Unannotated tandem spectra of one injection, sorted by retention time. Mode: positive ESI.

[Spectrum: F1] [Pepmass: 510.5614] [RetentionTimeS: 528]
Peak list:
(109.1046,17) | (165.1226,9) | (177.1092,8) | (178.8733,14) | (211.1382,12) | (233.1706,16) | (254.2915,17) | (256.2993,14) | (258.0623,14) | (285.8737,10) |
(286.8577,11) | (304.0708,4) | (309.1620,15) | (313.9107,12) | (384.7126,11) | (415.0566,10) | (424.7771,16) | (461.7751,15) | (492.4865,11) | (492.5528,11) |
(493.3796,21) | (493.5522,11) | (495.3633,9) | (505.3192,11) | (508.5580,34) | (510.5608,100)

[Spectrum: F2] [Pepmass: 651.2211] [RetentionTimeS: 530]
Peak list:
(77.0406,27) | (87.0435,23) | (115.1095,30) | (117.0925,19) | (175.1352,19) | (233.1953,35) | (236.2341,19) | (256.1595,23) | (261.1398,17) | (264.2700,20) |
(265.2664,28) | (283.1489,28) | (292.2939,22) | (312.0898,27) | (337.1054,100) | (338.1074,47) | (400.2691,19) | (402.9750,20) | (411.2927,19) | (429.8000,23) |
(430.2831,21) | (447.2988,18) | (451.3634,29) | (467.2698,17) | (492.2841,18) | (496.3309,21) | (525.3371,19) | (563.3758,22) | (614.6289,23) | (632.6325,19) |
(632.6473,35) | (647.7728,25) | (648.4623,23) | (648.6332,23) | (648.9543,18) | (649.4262,19)

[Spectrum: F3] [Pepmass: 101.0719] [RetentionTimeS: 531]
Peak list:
(100.0763,23) | (101.0689,100)

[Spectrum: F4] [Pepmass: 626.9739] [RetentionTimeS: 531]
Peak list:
(99.0812,20) | (101.1013,13) | (108.0879,16) | (115.1111,83) | (116.1158,13) | (117.0641,17) | (117.0918,53) | (135.0958,14) | (173.1528,100) | (174.1561,33) |
(175.1338,30) | (176.1355,16) | (191.1480,14) | (203.1734,16) | (214.1528,15) | (217.1849,16) | (231.1960,43) | (233.1748,53) | (243.1835,16) | (249.2060,20) |
(256.1371,14) | (290.2274,16) | (293.3058,18) | (307.2486,14) | (330.7389,17) | (347.2448,24) | (349.2609,21) | (365.2916,16) | (371.2343,15) | (387.2648,28) |
(405.3290,17) | (423.3523,14) | (480.3858,15) | (485.3495,17) | (543.3890,17) | (559.3885,19)

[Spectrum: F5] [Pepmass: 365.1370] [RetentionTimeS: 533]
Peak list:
(107.0592,9) | (163.0742,9) | (175.1008,8) | (236.7361,5) | (254.0632,8) | (267.2671,7) | (332.0983,8) | (336.1900,7) | (349.3118,9) | (363.1765,7) |
(363.2068,4) | (363.3093,2) | (365.1374,100)

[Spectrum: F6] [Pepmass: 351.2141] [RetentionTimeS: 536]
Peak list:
(115.9633,21) | (117.0962,19) | (151.0759,12) | (255.1590,15) | (308.2484,8) | (333.0419,7) | (333.2018,13) | (333.2854,10) | (349.2017,19) | (349.2359,11) |
(351.2154,100)

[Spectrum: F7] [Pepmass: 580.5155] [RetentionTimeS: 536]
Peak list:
(95.0856,19) | (117.0961,21) | (125.1095,20) | (175.1373,22) | (197.2290,26) | (213.2672,25) | (233.1895,25) | (255.2664,83) | (265.1349,19) | (267.1509,21) |
(273.1622,25) | (283.1524,28) | (283.2798,20) | (291.2249,19) | (309.2281,31) | (311.2802,18) | (313.3069,33) | (314.2986,18) | (333.2054,19) | (337.1049,37) |
(338.1089,19) | (349.2507,25) | (354.3980,24) | (381.2202,19) | (414.4234,19) | (418.1819,19) | (521.3674,21) | (562.5330,21) | (563.4882,100) | (564.5009,22) |
(565.5126,20) | (577.0791,21) | (577.5057,20) | (578.5823,20) | (578.6494,30) | (580.5162,69)

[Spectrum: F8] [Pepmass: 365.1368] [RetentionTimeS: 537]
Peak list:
(115.0835,27) | (163.1552,17) | (175.1347,21) | (178.9876,16) | (221.1237,20) | (243.0911,14) | (247.0239,21) | (266.0405,4) | (293.1686,18) | (305.1375,18) |
(343.0447,23) | (347.3255,21) | (359.8625,13) | (365.1336,100)

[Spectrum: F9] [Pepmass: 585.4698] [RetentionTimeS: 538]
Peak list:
(141.0957,6) | (155.1096,4) | (193.8749,2) | (206.0788,4) | (231.1255,6) | (249.1490,4) | (253.1084,3) | (268.1662,4) | (321.1570,3) | (356.9561,3) |
(359.2663,5) | (371.2473,3) | (399.0740,4) | (454.3588,4) | (533.4556,4) | (538.6658,3) | (549.5869,3) | (557.3172,3) | (563.3606,3) | (565.8544,2) |
(568.4628,6) | (583.4360,2) | (583.5467,6) | (583.7440,3) | (585.4689,100)

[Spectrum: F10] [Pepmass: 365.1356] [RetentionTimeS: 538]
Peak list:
(88.0551,3) | (173.0984,12) | (177.1648,9) | (184.8919,9) | (207.8752,10) | (224.1012,7) | (228.9809,13) | (236.0837,9) | (244.9316,7) | (319.2790,6) |
(347.1812,14) | (348.2507,6) | (350.1263,9) | (361.3302,6) | (365.1377,100)

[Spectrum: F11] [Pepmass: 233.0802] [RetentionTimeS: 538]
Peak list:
(151.0760,29) | (199.0836,26) | (233.0779,100)

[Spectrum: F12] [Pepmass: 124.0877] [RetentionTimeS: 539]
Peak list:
(107.0610,3) | (124.0877,100)

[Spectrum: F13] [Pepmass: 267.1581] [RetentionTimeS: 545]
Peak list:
(98.9059,61) | (156.1003,64) | (167.1113,100) | (183.1004,70) | (187.0613,97) | (209.1168,100) | (248.0544,82) | (249.1424,61) | (250.1508,76) | (250.1981,61)

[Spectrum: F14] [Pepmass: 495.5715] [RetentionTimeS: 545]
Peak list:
(130.0555,88) | (158.9722,100) | (163.0812,91) | (164.0822,52) | (198.1260,70) | (221.1026,48) | (242.2858,61) | (252.1391,36) | (255.2189,39) | (291.1938,52) |
(298.1538,61) | (308.1150,76) | (322.1919,64) | (327.0681,82) | (328.9760,76) | (349.1348,45) | (365.1360,45) | (366.1223,55) | (394.1550,18) | (476.3036,70) |
(478.2919,79) | (479.3922,85) | (492.8077,52) | (493.5772,45)

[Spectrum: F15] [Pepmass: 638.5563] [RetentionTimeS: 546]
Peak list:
(81.0251,25) | (85.1068,31) | (99.0744,28) | (111.1167,25) | (117.0917,47) | (173.1520,36) | (174.1528,24) | (175.1314,33) | (177.1484,27) | (221.1233,23) |
(231.1581,23) | (243.1808,33) | (251.1882,28) | (255.2664,24) | (256.2540,30) | (301.2222,32) | (312.3030,25) | (313.3124,25) | (331.2158,26) | (342.0122,29) |
(393.2186,27) | (425.3301,25) | (493.4136,27) | (574.3450,23) | (583.9011,29) | (599.5771,26) | (611.4408,23) | (621.5281,47) | (622.6006,28) | (633.7410,24) |
(634.9347,24) | (635.5453,39) | (635.7191,39) | (636.5735,46) | (636.6570,23) | (638.5557,100)

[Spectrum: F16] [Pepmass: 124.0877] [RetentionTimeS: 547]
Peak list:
(83.0616,7) | (124.0878,100)

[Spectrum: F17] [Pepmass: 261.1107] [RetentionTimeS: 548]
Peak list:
(201.1058,10) | (204.8624,13) | (208.1362,10) | (215.8662,10) | (220.1651,13) | (227.1339,16) | (244.1339,22) | (261.1086,100)

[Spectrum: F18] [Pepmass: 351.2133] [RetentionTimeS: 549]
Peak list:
(101.0670,17) | (115.9615,16) | (151.0959,11) | (163.9020,9) | (198.7723,8) | (268.9892,16) | (274.1844,13) | (333.2792,8) | (333.3083,13) | (333.3410,10) |
(347.9431,8) | (348.0880,9) | (349.1589,6) | (349.2016,23) | (351.2158,100)

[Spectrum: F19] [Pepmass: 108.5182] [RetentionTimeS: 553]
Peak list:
(99.5116,100) | (108.5151,100)

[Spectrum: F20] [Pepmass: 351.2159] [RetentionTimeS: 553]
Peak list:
(100.0428,11) | (139.9890,12) | (151.0968,24) | (167.1022,8) | (175.1331,17) | (221.1249,12) | (240.1750,22) | (251.1711,10) | (259.8837,12) | (307.2684,25) |
(333.2800,16) | (333.3065,16) | (334.2040,16) | (334.2878,11) | (349.1973,24) | (351.2177,100)

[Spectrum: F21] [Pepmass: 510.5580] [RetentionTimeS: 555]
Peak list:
(115.1118,33) | (163.0416,20) | (168.1360,25) | (189.1657,5) | (206.1139,24) | (209.0779,25) | (242.2874,25) | (250.2628,22) | (271.1201,16) | (284.1164,19) |
(287.3143,15) | (309.1702,25) | (338.3727,20) | (345.0078,21) | (445.4352,12) | (458.3937,5) | (465.7781,24) | (468.6838,10) | (489.8050,17) | (492.4795,14) |
(493.4921,20) | (508.4102,19) | (508.5573,61) | (510.5626,100)

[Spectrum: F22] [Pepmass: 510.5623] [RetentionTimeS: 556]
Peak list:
(97.1026,14) | (174.0645,19) | (234.0784,9) | (254.2860,6) | (268.2649,6) | (271.0708,5) | (282.2797,13) | (286.2956,7) | (369.0760,11) | (388.7594,12) |
(397.1322,10) | (491.8077,12) | (492.5544,14) | (497.3970,13) | (507.5032,10) | (508.4044,12) | (508.5289,8) | (508.5854,18) | (510.5605,100)

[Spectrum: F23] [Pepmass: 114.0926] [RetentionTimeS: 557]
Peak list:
(92.8544,3) | (114.0914,100)

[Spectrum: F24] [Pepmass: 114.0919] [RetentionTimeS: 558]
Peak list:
(105.1516,13) | (114.0932,100)

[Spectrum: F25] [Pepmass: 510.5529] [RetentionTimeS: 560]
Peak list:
(101.0729,72) | (115.0945,62) | (172.8629,54) | (191.9031,44) | (239.1292,40) | (254.2919,48) | (256.2678,36) | (256.3029,32) | (260.7569,28) | (282.0718,40) |
(282.3115,88) | (284.3004,36) | (307.2675,54) | (334.8150,38) | (394.8687,38) | (417.1737,56) | (440.9608,28) | (447.9849,52) | (469.3835,32) | (469.3998,44) |
(471.0094,30) | (472.7961,42) | (492.5579,50) | (493.4201,30) | (493.4688,48) | (493.5573,44) | (494.2477,38) | (508.5654,100) | (508.5719,80)

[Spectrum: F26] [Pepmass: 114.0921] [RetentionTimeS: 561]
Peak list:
(96.0807,10) | (114.0927,100)

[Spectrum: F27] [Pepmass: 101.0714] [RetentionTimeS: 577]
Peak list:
(100.0722,14) | (101.0718,100)

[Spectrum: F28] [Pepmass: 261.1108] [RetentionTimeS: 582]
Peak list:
(166.1938,13) | (203.1048,14) | (205.0821,31) | (210.1553,21) | (261.1132,100)

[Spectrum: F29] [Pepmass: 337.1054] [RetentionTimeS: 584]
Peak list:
(101.0627,3) | (190.8833,2) | (233.1521,3) | (267.1234,5) | (269.1125,3) | (269.1354,3) | (279.1189,2) | (304.3206,4) | (319.2360,3) | (321.2709,3) |
(322.0781,4) | (325.0298,2) | (335.1276,4) | (335.1909,3) | (337.1050,100)

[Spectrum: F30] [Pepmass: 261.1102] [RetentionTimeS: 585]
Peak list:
(178.2318,6) | (205.0764,17) | (243.1674,32) | (259.0996,11) | (261.1093,100)

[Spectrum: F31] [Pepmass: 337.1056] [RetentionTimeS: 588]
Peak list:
(101.0707,8) | (107.0714,7) | (116.9734,2) | (159.0981,7) | (170.0333,2) | (187.0943,5) | (193.1156,5) | (237.2261,5) | (281.1387,5) | (319.2466,7) |
(335.1883,14) | (335.2224,13) | (335.2588,5) | (337.1050,100)

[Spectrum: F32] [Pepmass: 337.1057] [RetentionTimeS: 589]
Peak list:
(192.0434,4) | (203.1275,4) | (204.1278,1) | (213.2207,4) | (219.0939,4) | (237.1188,5) | (292.1977,7) | (293.9603,5) | (318.2155,4) | (319.1469,3) |
(319.1932,5) | (321.3208,4) | (333.3763,3) | (335.1895,7) | (335.2282,6) | (337.1047,100)

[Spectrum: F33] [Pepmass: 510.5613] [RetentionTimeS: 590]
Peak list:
(142.9380,40) | (160.9472,40) | (176.9738,13) | (183.0226,14) | (216.9268,28) | (223.1836,27) | (242.3017,27) | (254.2880,17) | (258.2859,20) | (265.1448,15) |
(267.1558,46) | (268.1691,22) | (274.2065,19) | (281.1353,16) | (282.2952,19) | (283.2462,18) | (333.8345,14) | (345.3428,11) | (430.3066,16) | (464.5431,14) |
(492.5300,15) | (508.3268,11) | (508.4660,11) | (508.5432,100) | (508.5867,42) | (510.5558,82)

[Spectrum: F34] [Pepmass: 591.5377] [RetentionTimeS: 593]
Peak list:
(226.9479,15) | (251.1443,20) | (277.1028,11) | (279.1187,20) | (283.2596,19) | (304.9565,12) | (310.3076,23) | (334.0856,4) | (337.1026,7) | (346.1166,20) |
(353.0870,14) | (385.1731,16) | (433.7421,6) | (450.9981,9) | (476.2173,13) | (478.9897,10) | (535.2916,14) | (558.5440,14) | (570.4817,9) | (572.8386,7) |
(587.5503,20) | (587.5986,6) | (588.5306,11) | (588.5693,15) | (589.4054,13) | (589.4372,15) | (589.5457,11) | (590.0099,13) | (591.5312,100)

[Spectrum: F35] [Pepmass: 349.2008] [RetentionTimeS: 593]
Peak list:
(80.9482,57) | (107.0713,47) | (181.0798,41) | (231.0827,41) | (238.2578,51) | (241.9979,37) | (266.1411,27) | (268.1299,53) | (283.0451,51) | (313.1979,37) |
(313.2402,55) | (320.1651,12) | (329.3270,12) | (331.1872,45) | (347.1869,100) | (347.2252,43) | (347.2698,55) | (349.1968,84)

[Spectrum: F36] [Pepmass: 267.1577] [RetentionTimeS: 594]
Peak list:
(208.1276,13) | (220.1297,23) | (249.1436,15) | (253.0826,16) | (265.1479,14) | (267.1558,100)

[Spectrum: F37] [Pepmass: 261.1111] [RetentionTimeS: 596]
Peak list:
(80.9517,16) | (90.9810,23) | (193.1238,24) | (207.1204,24) | (217.1262,24) | (243.1362,17) | (246.1638,12) | (251.9054,22) | (261.1094,100)

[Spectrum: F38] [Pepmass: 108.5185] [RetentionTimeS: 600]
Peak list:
(77.9994,17) | (84.9545,14) | (86.0076,12) | (87.9914,16) | (88.0051,36) | (88.0241,14) | (89.9657,15) | (91.9485,15) | (97.0099,17) | (98.0141,100) |
(98.9622,14) | (100.0161,18) | (101.0125,13) | (106.0188,18) | (106.9806,15) | (107.0131,24)

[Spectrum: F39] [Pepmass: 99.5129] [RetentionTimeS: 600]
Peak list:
(76.9337,39) | (78.9998,96) | (79.0189,47) | (88.0063,56) | (88.0232,100) | (91.0304,49) | (96.9942,57) | (97.0109,63) | (97.9517,37) | (98.0082,94)

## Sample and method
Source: Homo sapiens
Mass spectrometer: maXis
Preparation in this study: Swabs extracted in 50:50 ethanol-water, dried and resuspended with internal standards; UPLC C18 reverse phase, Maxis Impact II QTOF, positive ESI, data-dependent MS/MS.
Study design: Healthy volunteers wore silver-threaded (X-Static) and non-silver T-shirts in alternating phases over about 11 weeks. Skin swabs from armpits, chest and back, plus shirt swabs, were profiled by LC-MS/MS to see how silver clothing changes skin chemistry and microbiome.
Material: skin swab, armpit
Clinical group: healthy
Time: Week 11
Method: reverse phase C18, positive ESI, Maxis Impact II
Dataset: Lululemon clothes study
Keywords: clothes, beauty
